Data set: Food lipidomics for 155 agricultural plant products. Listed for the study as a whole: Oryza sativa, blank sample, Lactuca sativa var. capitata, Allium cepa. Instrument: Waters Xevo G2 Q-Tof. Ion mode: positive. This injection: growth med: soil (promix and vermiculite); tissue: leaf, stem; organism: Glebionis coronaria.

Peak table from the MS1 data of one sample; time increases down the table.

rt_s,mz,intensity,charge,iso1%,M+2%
680,171.150,3.6e2,-,-,-
680,131.104,5.5e2,-,-,-
680,241.200,4.6e2,-,-,-
680,188.953,4.3e2,-,-,-
680,1006.878,3.7e2,-,-,-
680,158.152,3.6e2,-,-,-
680,410.383,3.3e2,-,-,-
680,695.442,3.1e2,-,-,-
681,409.402,4.4e2,-,-,-
681,151.124,4.5e2,-,-,-
681,114.091,4.1e2,-,-,-
681,691.499,3.1e2,-,-,-
682,149.927,8.4e2,-,-,-
682,758.576,3.7e2,-,-,-
682,712.491,5.6e2,-,-,-
682,716.538,3.9e2,-,-,-
682,111.090,3.9e2,-,-,-
682,782.567,3.0e2,-,-,-
683,690.505,9.5e2,-,-,-
683,111.094,4.8e2,-,-,-
683,207.157,5.0e2,-,-,-
683,409.388,4.1e2,-,-,-
683,715.509,3.2e2,-,-,-
683,190.959,1.0e3,-,-,-
683,872.586,7.3e2,-,-,-
683,714.491,5.1e2,-,-,-
683,893.540,4.5e2,-,-,-
683,575.501,3.6e2,-,-,-
684,690.509,8.5e2,-,-,-
684,183.150,3.0e2,-,-,-
684,871.544,4.3e2,-,-,-
684,1195.132,3.5e2,-,-,-
684,118.090,3.1e2,-,-,-
684,167.031,3.3e2,-,-,-
684,139.124,3.3e2,-,-,-
685,409.375,3.0e2,-,-,-
685,758.567,5.0e2,-,-,-
685,241.208,4.7e2,-,-,-
686,871.600,5.6e2,-,-,-
686,149.933,8.1e2,-,-,-
